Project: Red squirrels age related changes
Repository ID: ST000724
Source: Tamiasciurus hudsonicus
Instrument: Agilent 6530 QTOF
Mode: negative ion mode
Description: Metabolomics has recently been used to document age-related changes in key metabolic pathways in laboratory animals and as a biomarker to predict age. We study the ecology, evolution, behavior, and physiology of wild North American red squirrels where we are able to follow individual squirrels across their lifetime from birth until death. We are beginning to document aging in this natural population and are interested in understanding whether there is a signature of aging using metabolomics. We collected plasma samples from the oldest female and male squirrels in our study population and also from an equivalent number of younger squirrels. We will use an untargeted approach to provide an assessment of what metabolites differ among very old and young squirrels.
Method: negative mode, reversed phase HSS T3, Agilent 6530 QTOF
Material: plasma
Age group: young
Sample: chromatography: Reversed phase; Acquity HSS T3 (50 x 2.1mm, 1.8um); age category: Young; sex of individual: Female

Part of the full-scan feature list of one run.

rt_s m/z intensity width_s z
1296 295.228 9.8e4 3 1
1297 293.212 2.0e4 7 1
1299 512.300 5.4e4 3 1
1299 502.271 9.2e3 4 1
1301 586.316 1.5e4 3 1
1302 271.228 8.7e3 4 1
1302 293.212 9.5e3 4 -
1303 311.223 4.2e4 4 1
1304 498.263 1.5e4 3 1
1304 538.316 3.6e4 5 1
1304 277.144 1.4e4 4 1
1306 297.153 2.0e4 19 1
1308 295.228 3.6e4 3 1
1309 391.286 7.7e4 3 1
1309 427.262 1.1e4 4 1
1310 319.228 9.4e4 3 1
1310 586.316 8.7e4 4 1
1310 378.243 5.0e4 4 1
1310 576.287 1.3e4 4 1
1310 387.215 1.2e4 3 1
1311 199.171 1.5e5 3 1
1311 267.158 3.0e4 4 1
1311 482.277 2.6e4 2 1
1311 318.070 2.1e4 4 1
1311 299.096 1.9e4 4 1
1311 116.928 1.7e4 93 -
1311 421.330 1.4e4 3 1
1311 355.204 1.2e4 4 1
1311 245.175 1.2e4 3 1
1311 335.145 8.3e3 4 1
1311 297.243 9.2e4 5 1
1311 365.231 1.1e4 4 1
1311 333.219 1.0e4 4 1
1312 562.316 4.2e4 6 1
1312 361.205 4.3e4 3 1
1312 120.996 2.8e4 3 1
1312 498.263 1.8e4 3 1
1312 677.427 1.7e4 3 1
1312 397.180 1.0e4 3 1
1312 429.193 8.2e3 3 1
1313 526.314 1.2e4 3 1
1313 429.300 8.3e3 3 1
1314 528.287 2.8e4 6 1
1314 606.303 9.8e3 3 1
1314 538.316 1.9e5 5 1
1314 343.083 6.7e4 3 1
1315 377.201 6.1e5 4 1
1315 755.410 5.7e5 3 1
1315 136.991 4.5e5 4 1
1315 413.177 1.2e5 4 1
1315 870.519 1.1e5 3 1
1315 477.126 9.1e4 3 1
1315 777.392 7.8e4 4 1
1315 538.044 2.5e4 2 -
1315 496.100 2.4e4 3 1
1315 540.040 2.3e4 2 1
1315 197.807 8.9e3 2 -
1315 195.810 8.0e3 2 -
1316 73.030 1.3e4 4 -
1316 435.159 1.8e4 5 1
1316 450.262 8.8e3 4 1
1317 445.188 4.6e4 5 1
1319 453.157 9.4e3 4 1
1320 619.419 9.1e3 5 1
1321 564.333 6.1e5 4 1
1321 554.303 7.9e4 4 1
1321 632.319 3.2e4 4 1
1321 249.150 1.4e4 3 1
1321 622.291 8.2e3 4 1
1322 317.213 1.1e4 3 1
1322 995.612 9.8e3 3 1
1323 476.280 1.3e5 3 1
1323 588.332 9.8e4 3 1
1323 526.316 7.7e4 3 1
1323 617.407 4.6e4 3 1
1323 578.303 1.5e4 3 1
1323 144.923 1.3e4 11 1
1323 516.287 1.2e4 3 1
1323 130.944 4.3e4 11 -
1323 100.934 3.5e4 11 1
1323 612.330 2.1e4 3 1
1323 380.257 1.2e4 5 -
1324 500.279 1.8e5 3 1
1324 568.266 1.1e4 3 1
1325 524.278 2.6e4 3 1
1326 313.238 2.5e4 3 1
1327 297.243 3.0e4 3 1
1327 632.319 3.0e4 3 1
1328 554.303 9.4e4 4 1
1328 650.277 8.3e3 4 1
1328 564.332 1.0e6 4 1
1328 504.310 1.3e4 5 1
1329 818.593 8.5e4 3 1
1329 367.247 3.0e4 4 1
1329 621.508 1.8e4 3 1
1329 955.711 1.7e4 2 1
1329 299.260 5.1e5 3 1
1330 588.332 1.4e5 4 1
1330 612.330 2.5e4 4 1
1330 335.235 1.5e4 5 1
1330 842.591 1.2e4 3 1
1330 578.303 1.2e4 5 1
1330 476.279 4.7e5 3 1
1330 995.611 4.3e4 3 1
1331 500.279 1.8e5 3 1
1331 524.279 6.7e4 3 1
1331 971.612 2.0e4 3 1
1331 794.592 1.3e4 3 1
1332 540.333 4.5e5 3 1
1332 530.303 4.8e4 3 1
1332 608.320 1.5e4 4 1
1333 452.278 2.0e4 3 1
1333 552.332 3.1e4 4 1
1334 213.186 1.1e4 3 1
1335 590.347 4.0e4 4 1
1335 321.175 6.3e4 7 1
1336 130.944 3.7e4 6 1
1336 100.934 2.8e4 6 1
1336 363.254 2.4e4 3 1
1336 144.923 1.1e4 7 1
1336 502.294 9.5e3 5 1
1337 608.319 2.9e4 3 1
1337 614.347 1.6e4 3 1
1337 577.375 1.2e4 3 -
1338 530.303 9.1e4 6 1
1338 626.277 8.6e3 6 1
1338 540.332 1.2e6 5 1
1338 480.309 1.6e4 6 1
1339 526.294 1.2e4 3 1
1339 343.083 8.2e3 3 1
1339 661.432 2.3e4 4 1
1340 452.279 1.6e5 3 1
1340 400.212 2.1e4 3 1
1340 299.202 3.8e4 3 1
1340 794.535 1.7e4 3 1
1340 947.610 1.4e4 3 1
1340 367.190 1.4e4 4 1
1340 631.476 8.3e3 3 1
1340 275.201 8.1e3 3 1
1340 645.492 7.9e3 3 1
1341 566.347 1.2e5 4 1
1341 478.294 6.4e4 3 1
1342 590.348 1.4e5 4 1
1342 502.294 2.5e4 4 1
1342 251.201 3.1e4 3 1
1342 580.319 1.7e4 4 1
1342 658.335 7.9e3 4 1
1343 367.242 8.3e3 3 1
1343 614.346 8.1e3 3 1
1344 305.179 8.4e4 7 1
1344 551.360 5.5e4 3 1
1345 473.365 1.2e5 3 1
1345 826.528 8.8e3 5 1
1345 556.319 7.5e4 6 1
1346 566.348 9.9e5 5 1
1346 506.326 1.2e4 5 1
1347 478.296 4.2e5 3 1
1347 400.214 1.1e4 3 -
1348 634.335 2.7e4 6 1
1348 546.283 9.2e3 4 1
1348 391.288 2.9e4 10 -
1349 271.228 2.2e4 3 1
1350 524.336 9.2e3 3 1
1350 227.202 8.0e4 3 1
1350 295.189 2.3e4 3 1
1350 327.128 1.2e4 3 1
1350 538.335 8.0e3 2 1
1351 436.283 2.1e4 3 1
1351 581.479 1.5e4 2 1
1352 554.348 2.9e5 3 1
1352 389.246 6.8e4 3 1
1352 399.275 5.9e4 3 1
1352 544.316 4.2e4 3 1
1352 391.281 4.0e4 2 -
1352 622.334 1.9e4 3 1
1352 466.294 1.7e4 3 -
1352 403.309 8.3e3 3 1
1353 301.217 1.2e5 3 1
1353 526.351 2.5e4 3 1
1354 592.362 7.8e4 4 1
1354 582.335 1.4e4 4 1
1354 377.142 8.5e3 4 1
1354 277.218 2.4e5 4 1
1354 345.205 2.1e4 4 1
1354 504.309 8.0e3 3 1
1355 623.507 8.0e3 4 1
1355 265.217 8.3e3 3 1
1356 568.364 3.4e5 3 1
1356 558.334 4.7e4 3 1
1356 462.299 2.5e4 3 1
1356 636.353 2.2e4 3 1
1357 480.310 3.5e4 3 1
1357 776.582 2.1e4 3 1
1357 580.362 1.5e4 4 1
1358 253.218 2.6e5 4 1
1358 321.204 4.0e4 3 1
1358 353.144 1.8e4 4 1
1358 529.424 1.6e4 3 1
1358 590.365 1.6e4 3 1
1358 299.224 1.4e4 4 1
